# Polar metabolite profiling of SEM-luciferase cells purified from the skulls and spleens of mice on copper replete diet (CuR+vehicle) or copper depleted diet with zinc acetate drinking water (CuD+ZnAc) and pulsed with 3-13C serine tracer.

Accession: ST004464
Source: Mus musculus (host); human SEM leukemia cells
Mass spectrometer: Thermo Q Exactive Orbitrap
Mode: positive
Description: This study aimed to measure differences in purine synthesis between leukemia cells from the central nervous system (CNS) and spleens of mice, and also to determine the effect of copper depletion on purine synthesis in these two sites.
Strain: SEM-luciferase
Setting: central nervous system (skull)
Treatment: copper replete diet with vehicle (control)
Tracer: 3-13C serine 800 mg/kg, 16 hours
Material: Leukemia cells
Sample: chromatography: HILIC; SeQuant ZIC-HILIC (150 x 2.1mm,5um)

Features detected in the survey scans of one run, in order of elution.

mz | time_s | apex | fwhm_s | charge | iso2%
336.963 | 434 | 5.5e5 | 16 | - | -
326.975 | 434 | 5.3e5 | 15 | - | -
334.019 | 434 | 4.6e5 | 11 | - | -
306.252 | 434 | 3.2e5 | 204 | - | -
300.990 | 434 | 2.9e5 | 28 | - | -
813.653 | 434 | 1.4e5 | 15 | - | -
334.965 | 436 | 8.1e5 | 17 | - | -
252.138 | 438 | 1.6e6 | 17 | - | -
98.071 | 438 | 9.2e5 | 8 | - | -
291.002 | 438 | 8.7e5 | 22 | - | -
305.099 | 438 | 8.3e5 | 14 | - | -
140.081 | 438 | 6.3e5 | 7 | - | -
97.076 | 438 | 6.3e5 | 17 | - | -
250.982 | 438 | 3.7e5 | 24 | - | -
666.098 | 438 | 3.3e5 | 22 | - | -
328.970 | 438 | 3.3e5 | 15 | - | -
402.196 | 438 | 3.3e5 | 15 | - | -
203.137 | 438 | 3.2e5 | 34 | - | -
113.070 | 438 | 3.2e5 | 5 | - | -
245.107 | 438 | 2.9e5 | 29 | - | -
300.065 | 438 | 2.8e5 | 23 | - | -
117.067 | 438 | 2.7e5 | 15 | - | -
80.947 | 438 | 2.3e5 | 20 | - | -
271.144 | 438 | 1.8e5 | 9 | - | -
208.168 | 438 | 1.6e5 | 13 | - | -
217.079 | 439 | 1.3e6 | 14 | - | -
189.086 | 439 | 1.1e6 | 17 | - | -
236.085 | 439 | 1.0e6 | 14 | - | -
262.121 | 439 | 7.2e5 | 15 | - | -
227.099 | 439 | 5.8e5 | 24 | - | -
367.075 | 439 | 5.7e5 | 26 | - | -
174.087 | 439 | 4.8e5 | 18 | - | -
396.373 | 439 | 4.5e5 | 29 | - | -
236.145 | 439 | 4.4e5 | 16 | - | -
257.068 | 439 | 4.4e5 | 22 | - | -
308.122 | 439 | 4.3e5 | 14 | - | -
153.089 | 439 | 4.0e5 | 14 | - | -
330.115 | 439 | 3.7e5 | 11 | - | -
117.138 | 439 | 3.5e5 | 39 | - | -
259.043 | 439 | 3.4e5 | 21 | - | -
157.169 | 439 | 3.1e5 | 70 | - | -
278.125 | 439 | 2.8e5 | 11 | - | -
116.067 | 439 | 2.5e5 | 6 | - | -
205.116 | 439 | 2.5e5 | 14 | - | -
443.279 | 439 | 2.2e5 | 47 | - | -
355.217 | 439 | 2.1e5 | 7 | - | -
136.021 | 439 | 1.7e5 | 5 | - | -
471.263 | 439 | 1.5e5 | 8 | - | -
160.060 | 440 | 1.3e6 | 15 | - | -
168.068 | 440 | 1.2e6 | 53 | - | -
322.093 | 440 | 9.9e5 | 10 | 1 | -
292.106 | 440 | 8.2e5 | 13 | - | -
90.091 | 440 | 6.8e5 | 38 | - | -
158.164 | 440 | 6.2e5 | 95 | - | -
346.108 | 440 | 5.3e5 | 25 | - | -
117.113 | 440 | 5.1e5 | 15 | - | -
177.086 | 440 | 4.5e5 | 15 | - | -
212.210 | 440 | 3.9e5 | 95 | - | -
116.074 | 440 | 3.5e5 | 20 | - | -
227.180 | 440 | 3.5e5 | 17 | - | -
250.044 | 440 | 3.1e5 | 8 | - | -
190.107 | 440 | 3.0e5 | 46 | - | -
166.070 | 440 | 2.3e5 | 46 | - | -
343.279 | 440 | 2.2e5 | 57 | - | -
227.052 | 440 | 2.1e5 | 8 | - | -
401.192 | 441 | 1.5e6 | 16 | - | -
254.063 | 441 | 1.3e6 | 16 | - | -
171.112 | 441 | 1.0e6 | 87 | - | -
214.030 | 441 | 6.8e5 | 13 | - | -
229.114 | 441 | 6.2e5 | 36 | - | -
301.041 | 441 | 3.2e5 | 11 | - | -
89.107 | 441 | 3.1e5 | 19 | - | -
125.090 | 441 | 2.9e5 | 8 | - | -
298.085 | 441 | 2.7e5 | 52 | - | -
232.038 | 442 | 1.4e6 | 15 | - | -
192.086 | 442 | 9.9e5 | 11 | - | -
234.072 | 442 | 8.1e5 | 24 | - | -
250.086 | 442 | 7.1e5 | 21 | - | -
202.070 | 442 | 5.2e5 | 15 | - | -
115.038 | 442 | 4.3e5 | 16 | - | -
230.023 | 442 | 3.9e5 | 16 | - | -
202.034 | 442 | 3.9e5 | 11 | - | -
563.077 | 442 | 3.8e5 | 6 | - | -
256.088 | 442 | 3.7e5 | 17 | - | -
243.043 | 442 | 3.1e5 | 15 | - | -
230.042 | 442 | 2.8e5 | 13 | - | -
378.120 | 442 | 2.3e5 | 8 | - | -
319.050 | 442 | 2.2e5 | 13 | - | -
375.179 | 444 | 1.1e6 | 21 | - | -
174.075 | 444 | 8.3e5 | 17 | - | -
291.059 | 444 | 6.6e5 | 14 | - | -
203.054 | 444 | 5.4e5 | 15 | - | -
156.028 | 444 | 4.6e5 | 15 | - | -
173.091 | 444 | 4.5e5 | 19 | - | -
208.043 | 444 | 3.9e5 | 13 | - | -
293.075 | 444 | 3.9e5 | 16 | - | -
232.077 | 444 | 2.6e5 | 14 | - | -
272.116 | 444 | 2.2e5 | 14 | - | -
296.120 | 445 | 1.1e6 | 99 | - | -
345.029 | 445 | 1.1e6 | 13 | - | -
209.075 | 445 | 8.2e5 | 14 | - | -
307.054 | 445 | 5.8e5 | 15 | - | -
190.034 | 445 | 5.4e5 | 13 | - | -
146.044 | 445 | 5.1e5 | 14 | - | -
366.097 | 445 | 5.0e5 | 13 | - | -
719.986 | 445 | 4.7e5 | 18 | - | -
225.068 | 445 | 4.6e5 | 15 | - | -
220.078 | 445 | 3.6e5 | 17 | - | -
143.033 | 445 | 3.4e5 | 9 | - | -
118.122 | 445 | 2.8e5 | 34 | - | -
173.055 | 445 | 2.7e5 | 15 | - | -
196.059 | 445 | 2.7e5 | 6 | - | -
171.076 | 445 | 2.7e5 | 14 | - | -
165.017 | 445 | 1.7e5 | 10 | - | -
219.131 | 446 | 1.4e6 | 19 | - | -
112.086 | 446 | 1.2e6 | 7 | - | -
244.185 | 446 | 1.1e6 | 84 | - | -
231.093 | 446 | 8.5e5 | 17 | - | -
219.094 | 446 | 8.3e5 | 16 | - | -
717.989 | 446 | 6.5e5 | 17 | - | -
207.074 | 446 | 6.4e5 | 15 | - | -
241.125 | 446 | 5.9e5 | 19 | - | -
336.312 | 446 | 5.2e5 | 57 | - | -
276.186 | 446 | 4.9e5 | 64 | - | -
261.053 | 446 | 4.4e5 | 13 | - | -
413.983 | 446 | 3.7e5 | 8 | - | -
344.986 | 446 | 3.4e5 | 16 | - | -
293.088 | 446 | 3.4e5 | 17 | - | -
872.047 | 446 | 3.3e5 | 8 | - | -
205.189 | 446 | 3.1e5 | 46 | - | -
278.077 | 446 | 2.9e5 | 8 | - | -
145.169 | 446 | 2.9e5 | 38 | - | -
116.143 | 446 | 2.3e5 | 30 | - | -
430.204 | 446 | 2.3e5 | 13 | - | -
346.983 | 446 | 2.0e5 | 7 | - | -
279.061 | 446 | 1.7e5 | 7 | - | -
122.096 | 447 | 9.6e5 | 70 | - | -
210.059 | 447 | 8.1e5 | 11 | - | -
81.033 | 447 | 4.3e5 | 13 | - | -
556.020 | 447 | 3.7e5 | 11 | - | -
198.184 | 447 | 3.0e5 | 63 | - | -
127.050 | 447 | 2.0e5 | 10 | - | -
205.045 | 447 | 1.9e5 | 9 | - | -
260.164 | 447 | 1.7e5 | 8 | - | -
124.999 | 448 | 8.9e5 | 5 | - | -
158.080 | 448 | 3.4e5 | 14 | - | -
296.086 | 448 | 2.9e5 | 11 | - | -
136.039 | 448 | 1.9e5 | 7 | - | -
84.044 | 449 | 6.9e5 | 18 | - | -
330.044 | 449 | 3.3e5 | 16 | - | -
373.189 | 449 | 2.7e5 | 17 | - | -
283.040 | 450 | 1.4e6 | 29 | - | -
314.072 | 450 | 1.3e6 | 13 | - | -
328.100 | 450 | 7.0e5 | 17 | - | -
715.992 | 450 | 5.8e5 | 19 | - | -
72.055 | 450 | 4.2e5 | 6 | - | -
342.087 | 450 | 4.2e5 | 10 | - | -
310.299 | 450 | 3.1e5 | 9 | - | -
121.028 | 450 | 3.1e5 | 7 | - | -
720.020 | 450 | 3.0e5 | 9 | - | -
132.035 | 452 | 1.2e6 | 7 | - | -
450.021 | 452 | 1.2e6 | 27 | - | -
552.025 | 452 | 9.7e5 | 21 | - | -
86.095 | 452 | 5.1e5 | 30 | - | -
342.989 | 452 | 4.7e5 | 19 | - | -
402.111 | 452 | 4.0e5 | 6 | - | -
164.029 | 452 | 3.2e5 | 9 | - | -
339.031 | 452 | 3.1e5 | 10 | - | -
397.022 | 452 | 3.0e5 | 17 | - | -
382.115 | 452 | 3.0e5 | 15 | - | -
554.023 | 454 | 1.2e6 | 16 | - | -
181.037 | 454 | 8.3e5 | 27 | - | -
79.229 | 454 | 6.3e5 | 26 | - | -
177.039 | 454 | 5.7e5 | 14 | - | -
609.022 | 454 | 5.2e5 | 16 | - | -
505.018 | 454 | 3.5e5 | 18 | - | -
351.142 | 455 | 1.4e6 | 16 | - | -
716.028 | 455 | 1.3e6 | 25 | - | -
230.182 | 455 | 1.3e6 | 17 | - | -
553.024 | 455 | 9.0e5 | 15 | - | -
72.055 | 455 | 7.6e5 | 15 | - | -
134.076 | 455 | 7.3e5 | 21 | - | -
660.029 | 455 | 6.8e5 | 26 | - | -
874.044 | 455 | 5.1e5 | 10 | - | -
445.028 | 455 | 4.6e5 | 15 | - | -
75.099 | 455 | 4.3e5 | 22 | - | -
178.070 | 455 | 3.4e5 | 22 | - | -
495.032 | 456 | 1.2e6 | 24 | - | -
411.098 | 456 | 1.2e6 | 10 | - | -
658.032 | 456 | 5.7e5 | 27 | - | -
721.021 | 457 | 1.5e6 | 24 | - | -
395.025 | 457 | 1.0e6 | 26 | - | -
605.027 | 457 | 8.8e5 | 22 | - | -
178.122 | 457 | 6.3e5 | 25 | - | -
79.450 | 457 | 5.3e5 | 25 | - | -
452.018 | 457 | 5.2e5 | 14 | - | -
499.186 | 457 | 5.2e5 | 16 | - | -
79.671 | 457 | 3.6e5 | 22 | - | -
503.020 | 458 | 1.4e6 | 22 | - | -
240.095 | 458 | 7.7e5 | 9 | - | -
603.030 | 458 | 6.8e5 | 19 | - | -
79.007 | 458 | 5.7e5 | 26 | - | -
79.449 | 458 | 5.4e5 | 23 | - | -
114.115 | 458 | 5.3e5 | 8 | - | -
710.037 | 460 | 8.7e5 | 24 | - | -
607.024 | 460 | 8.3e5 | 27 | - | -
111.055 | 460 | 7.9e5 | 34 | - | -
344.025 | 460 | 7.3e5 | 22 | - | -
551.027 | 460 | 6.4e5 | 19 | - | -
550.028 | 460 | 6.4e5 | 9 | - | -
71.072 | 460 | 5.9e5 | 13 | - | -
121.062 | 460 | 5.9e5 | 26 | - | -
442.033 | 461 | 1.5e6 | 25 | - | -
120.060 | 461 | 7.5e5 | 9 | - | -
664.427 | 461 | 5.2e5 | 34 | - | -
79.672 | 461 | 4.2e5 | 15 | - | -
111.091 | 462 | 1.3e6 | 93 | - | -
389.037 | 462 | 1.1e6 | 24 | - | -
166.062 | 462 | 7.2e5 | 16 | - | -
79.227 | 462 | 5.7e5 | 24 | - | -
371.023 | 463 | 1.5e6 | 31 | - | -
98.984 | 463 | 1.5e6 | 7 | - | -
190.129 | 463 | 1.2e6 | 24 | - | -
385.134 | 463 | 9.5e5 | 11 | - | -
87.079 | 463 | 8.8e5 | 9 | - | -
176.091 | 463 | 8.3e5 | 16 | - | -
361.071 | 463 | 7.5e5 | 23 | - | -
79.005 | 463 | 5.6e5 | 23 | - | -
157.073 | 464 | 1.3e6 | 11 | - | -
115.050 | 464 | 1.2e6 | 19 | - | -
71.073 | 464 | 1.0e6 | 16 | - | -
91.713 | 464 | 6.0e5 | 19 | - | -
86.096 | 465 | 1.1e6 | 21 | - | -
247.967 | 465 | 1.0e6 | 21 | - | -
281.085 | 465 | 9.3e5 | 18 | - | -
134.083 | 465 | 8.2e5 | 8 | - | -
164.084 | 465 | 6.5e5 | 11 | - | -
231.093 | 465 | 5.8e5 | 32 | - | -
87.055 | 465 | 5.3e5 | 23 | - | -
258.048 | 466 | 1.3e6 | 9 | - | -
405.187 | 466 | 1.1e6 | 23 | - | -
145.169 | 466 | 5.1e5 | 29 | - | -
116.106 | 466 | 4.5e5 | 26 | - | -
262.596 | 468 | 7.4e5 | 10 | - | -
123.988 | 468 | 7.3e5 | 21 | - | -
156.069 | 468 | 6.5e5 | 16 | - | -
391.120 | 468 | 6.0e5 | 14 | - | -
230.091 | 468 | 6.0e5 | 13 | - | -
393.083 | 468 | 4.8e5 | 13 | - | -
169.169 | 468 | 3.6e5 | 17 | - | -
432.118 | 469 | 9.1e5 | 8 | - | -
318.062 | 469 | 6.5e5 | 6 | - | -
438.353 | 470 | 4.1e5 | 16 | - | -
117.113 | 470 | 3.6e5 | 10 | - | -
91.714 | 470 | 3.3e5 | 14 | - | -
74.013 | 470 | 2.5e5 | 13 | - | -
612.137 | 471 | 1.2e6 | 17 | 1 | -
367.047 | 471 | 1.1e6 | 24 | - | -
722.476 | 471 | 1.1e6 | 116 | - | -
296.054 | 471 | 9.6e5 | 26 | - | -
410.351 | 471 | 8.7e5 | 16 | - | -
532.350 | 471 | 7.8e5 | 9 | - | -
428.359 | 471 | 6.0e5 | 15 | - | -
249.963 | 471 | 5.2e5 | 15 | - | -
217.126 | 471 | 4.4e5 | 13 | - | -
251.118 | 472 | 1.2e6 | 19 | - | -
226.118 | 472 | 9.1e5 | 19 | - | -
412.367 | 472 | 6.7e5 | 16 | - | -
131.162 | 472 | 4.8e5 | 26 | - | -
208.062 | 472 | 3.8e5 | 10 | - | -
441.106 | 472 | 3.5e5 | 8 | - | -
687.114 | 473 | 8.0e5 | 21 | 1 | -
283.100 | 473 | 7.8e5 | 19 | - | -
688.081 | 473 | 6.0e5 | 11 | - | -
158.164 | 473 | 5.6e5 | 22 | - | -
117.073 | 473 | 5.1e5 | 11 | - | -
380.148 | 473 | 4.0e5 | 13 | - | -
377.147 | 473 | 3.7e5 | 17 | - | -
339.329 | 473 | 3.4e5 | 15 | - | -
143.994 | 473 | 3.3e5 | 10 | - | -
211.069 | 473 | 2.3e5 | 11 | - | -
90.058 | 474 | 9.4e5 | 14 | - | -
166.085 | 474 | 6.2e5 | 32 | - | -
178.058 | 474 | 5.1e5 | 14 | - | -
680.446 | 474 | 5.1e5 | 15 | - | -
72.080 | 474 | 5.0e5 | 38 | - | -
90.077 | 474 | 3.8e5 | 14 | - | -
128.143 | 474 | 2.9e5 | 11 | - | -
139.050 | 474 | 2.5e5 | 10 | - | -
94.062 | 476 | 1.4e6 | 15 | - | -
131.081 | 476 | 1.1e6 | 17 | - | -
115.122 | 476 | 8.3e5 | 31 | - | -
91.052 | 476 | 7.7e5 | 18 | - | -
377.031 | 476 | 7.6e5 | 27 | - | -
649.431 | 476 | 5.8e5 | 50 | - | -
146.080 | 476 | 4.1e5 | 22 | - | -
482.375 | 476 | 3.7e5 | 14 | - | -
90.059 | 476 | 3.6e5 | 5 | - | -
128.070 | 476 | 3.5e5 | 10 | - | -
526.397 | 476 | 3.2e5 | 23 | - | -
332.024 | 476 | 3.1e5 | 10 | - | -
221.000 | 476 | 2.7e5 | 13 | - | -
146.980 | 476 | 2.7e5 | 8 | - | -
153.089 | 476 | 2.2e5 | 8 | - | -
190.049 | 476 | 2.0e5 | 8 | - | -
188.175 | 477 | 7.0e5 | 17 | - | -
186.196 | 477 | 4.9e5 | 81 | - | -
117.138 | 477 | 4.7e5 | 30 | - | -
708.455 | 477 | 3.2e5 | 19 | - | -
172.152 | 477 | 2.6e5 | 14 | - | -
291.002 | 477 | 2.5e5 | 10 | - | -
352.304 | 478 | 6.0e5 | 19 | - | -
138.054 | 478 | 3.4e5 | 16 | - | -
118.083 | 478 | 2.8e5 | 9 | - | -
83.270 | 478 | 2.5e5 | 41 | - | -
205.084 | 478 | 2.1e5 | 13 | - | -
112.086 | 478 | 1.8e5 | 8 | - | -
71.939 | 478 | 1.6e5 | 6 | - | -
141.138 | 479 | 1.0e6 | 130 | - | -
702.097 | 479 | 9.6e5 | 8 | - | -
605.138 | 479 | 7.5e5 | 10 | - | -
377.183 | 479 | 4.9e5 | 18 | - | -
426.024 | 479 | 4.2e5 | 11 | - | -
329.131 | 479 | 3.0e5 | 9 | - | -
212.162 | 479 | 2.5e5 | 13 | - | -
152.070 | 479 | 2.0e5 | 9 | - | -
398.088 | 480 | 9.1e5 | 11 | - | -
386.006 | 480 | 8.3e5 | 9 | - | -
392.014 | 480 | 3.0e5 | 6 | - | -
168.065 | 480 | 2.5e5 | 9 | - | -
680.115 | 481 | 1.7e6 | 10 | 1 | -
128.017 | 481 | 1.4e6 | 5 | - | -
367.131 | 481 | 7.9e5 | 19 | - | -
119.089 | 481 | 7.8e5 | 13 | - | -
97.028 | 481 | 6.6e5 | 10 | - | -
620.402 | 481 | 5.3e5 | 13 | - | -
717.081 | 481 | 4.9e5 | 5 | - | -
146.092 | 481 | 4.5e5 | 16 | - | -
286.239 | 481 | 4.5e5 | 13 | - | -
229.194 | 481 | 4.4e5 | 24 | - | -
227.180 | 481 | 2.8e5 | 14 | - | -
97.027 | 481 | 2.6e5 | 24 | - | -
458.281 | 481 | 2.5e5 | 6 | - | -
400.283 | 481 | 2.1e5 | 10 | - | -
559.124 | 483 | 7.9e5 | 7 | - | -
176.138 | 483 | 4.8e5 | 11 | - | -
419.059 | 483 | 4.5e5 | 14 | - | -
315.067 | 483 | 3.8e5 | 11 | - | -
164.091 | 483 | 3.3e5 | 15 | - | -
723.157 | 483 | 3.2e5 | 6 | - | -
518.223 | 483 | 3.2e5 | 14 | - | -
233.108 | 483 | 3.2e5 | 8 | - | -
204.121 | 483 | 3.1e5 | 17 | - | -
173.200 | 483 | 2.6e5 | 9 | - | -
87.016 | 483 | 2.0e5 | 9 | - | -
472.210 | 483 | 1.6e5 | 5 | - | -
495.037 | 484 | 1.6e6 | 7 | - | -
169.985 | 484 | 8.3e5 | 8 | - | -
228.107 | 484 | 7.5e5 | 9 | - | -
406.101 | 484 | 6.0e5 | 9 | - | -
239.144 | 484 | 5.6e5 | 22 | - | -
805.132 | 484 | 5.4e5 | 7 | - | -
445.357 | 484 | 5.0e5 | 22 | - | -
75.055 | 484 | 4.1e5 | 17 | - | -
200.164 | 484 | 3.8e5 | 15 | - | -
337.079 | 484 | 3.3e5 | 17 | - | -
517.087 | 484 | 2.9e5 | 7 | - | -
286.141 | 484 | 2.8e5 | 9 | - | -
251.179 | 484 | 2.5e5 | 8 | - | -
506.224 | 484 | 2.0e5 | 10 | - | -
686.064 | 485 | 1.2e6 | 8 | 1 | -
169.057 | 485 | 1.1e6 | 8 | - | -
480.053 | 485 | 8.6e5 | 8 | - | -
811.080 | 485 | 5.6e5 | 8 | - | -
144.065 | 485 | 4.0e5 | 33 | - | -
437.067 | 485 | 3.3e5 | 8 | - | -
138.091 | 485 | 2.7e5 | 13 | - | -
296.994 | 485 | 2.2e5 | 7 | - | -
667.091 | 486 | 1.4e6 | 11 | - | -
105.104 | 486 | 1.0e6 | 32 | - | -
620.047 | 486 | 9.6e5 | 7 | - | -
473.055 | 486 | 9.3e5 | 9 | - | -
245.074 | 486 | 6.5e5 | 15 | - | -
106.086 | 486 | 5.2e5 | 32 | - | -
417.002 | 486 | 4.1e5 | 15 | - | -
98.096 | 486 | 3.7e5 | 16 | - | -
288.005 | 486 | 3.6e5 | 11 | - | -
158.096 | 486 | 3.3e5 | 10 | - | -
323.967 | 486 | 2.6e5 | 8 | - | -
73.790 | 487 | 1.5e6 | 13 | - | -
73.788 | 487 | 1.1e6 | 13 | - | -
104.078 | 487 | 7.7e5 | 23 | - | -
710.094 | 487 | 6.5e5 | 14 | - | -
715.095 | 487 | 5.8e5 | 7 | - | -
495.079 | 487 | 5.4e5 | 10 | - | -
485.041 | 487 | 4.4e5 | 6 | - | -
647.100 | 487 | 4.2e5 | 10 | - | -
340.068 | 487 | 3.7e5 | 8 | - | -
413.007 | 487 | 3.5e5 | 6 | - | -
646.974 | 487 | 3.4e5 | 21 | - | -
